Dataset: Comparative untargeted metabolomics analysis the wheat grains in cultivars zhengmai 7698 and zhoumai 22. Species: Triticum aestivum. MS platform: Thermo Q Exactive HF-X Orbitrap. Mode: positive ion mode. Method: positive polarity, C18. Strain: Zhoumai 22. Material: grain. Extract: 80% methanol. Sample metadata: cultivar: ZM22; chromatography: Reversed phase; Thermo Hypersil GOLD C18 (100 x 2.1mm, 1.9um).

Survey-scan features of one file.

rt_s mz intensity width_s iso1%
537 135.1168 5.1e6 10 -
537 149.1324 4.7e6 10 -
537 156.1383 4.5e6 10 -
537 301.2136 4.3e6 4 -
537 324.2212 4.0e6 5 -
537 297.7237 3.9e6 3 -
538 507.4881 2.3e7 4 36
538 778.5351 7.7e6 39 -
538 320.2560 7.6e6 6 -
538 184.1696 6.4e6 5 -
538 672.2784 5.2e6 6 -
538 746.2829 4.7e6 6 -
538 142.1226 4.4e6 5 -
538 128.1070 4.1e6 5 -
538 494.3238 2.6e7 8 28
538 604.2916 2.0e7 6 -
538 437.2207 1.7e7 5 26
538 443.2376 8.1e6 5 -
538 385.2435 7.1e6 3 50
538 317.1787 6.5e6 5 -
538 406.2667 6.3e6 4 43
538 322.7312 5.0e6 3 -
538 170.1539 4.9e6 10 -
538 740.2670 4.8e6 5 -
538 370.2947 4.6e6 5 -
538 558.2954 4.5e6 7 -
539 658.2308 1.2e7 5 25
539 518.2901 1.1e7 3 41
539 678.2968 9.0e6 6 40
539 1041.5882 8.7e6 4 68
539 999.5402 7.2e6 3 53
539 529.2795 6.7e6 3 56
539 349.2711 5.7e6 13 -
539 434.7537 5.2e6 3 -
539 455.7770 4.9e6 3 51
539 726.2185 4.6e6 5 -
539 461.2035 4.4e6 5 -
539 1021.5234 4.3e6 2 -
539 626.2738 4.1e6 6 -
539 539.8145 3.9e6 4 -
539 258.6233 2.0e7 5 21
539 590.2440 1.9e7 5 24
539 473.1972 1.2e7 5 22
539 487.2127 8.3e6 5 25
539 497.2656 6.8e6 3 53
539 1019.6063 6.2e6 4 52
539 641.2666 5.8e6 5 -
539 977.5589 5.7e6 3 64
539 955.5767 5.0e6 3 -
539 459.3462 4.4e6 4 -
539 391.2251 3.8e6 5 -
540 460.2817 1.2e7 5 26
540 104.1073 1.2e7 7 -
540 483.2708 1.1e7 5 -
540 619.2847 9.3e6 6 34
540 439.2219 6.2e6 5 -
540 605.2960 5.5e6 6 -
540 374.3026 2.9e7 5 28
540 571.3232 3.8e6 5 -
541 522.2817 2.4e7 5 28
541 516.7884 1.0e7 4 53
541 537.8121 8.6e6 5 67
541 649.4488 5.1e6 5 -
541 546.3188 5.0e6 4 -
541 1016.6037 4.7e6 4 59
542 245.2263 2.9e7 5 25
542 555.2930 2.2e7 5 34
542 514.2900 1.7e7 5 29
542 492.3080 1.5e7 5 29
542 1055.6480 1.3e7 3 69
542 499.3252 9.1e6 4 30
542 566.2466 8.5e6 6 36
542 1058.6508 7.2e6 4 62
542 553.4704 5.7e6 6 -
542 1038.5844 5.7e6 5 57
542 605.4232 5.5e6 6 47
542 645.2534 5.2e6 4 29
542 221.6264 4.9e6 9 -
542 163.1480 4.6e6 9 -
542 1077.6291 3.8e6 2 -
542 536.3102 1.7e7 3 65
542 534.3633 1.4e7 5 33
542 561.3012 1.3e7 5 32
542 623.2706 1.2e7 5 32
542 276.2151 1.0e7 5 -
542 347.1718 9.0e6 5 34
542 561.3968 7.9e6 5 29
542 254.2349 7.5e6 6 -
542 756.5531 6.8e6 45 -
542 392.3132 5.0e6 10 -
542 743.2806 4.1e6 4 -
542 336.3260 4.1e6 5 -
543 404.7655 8.7e6 5 64
543 517.3708 8.0e6 6 29
543 605.3369 5.0e6 3 62
543 242.2478 1.9e7 5 -
543 264.2298 1.1e7 5 -
543 319.2243 7.4e6 10 -
543 590.3207 3.7e6 6 -
544 363.2503 1.6e7 4 22
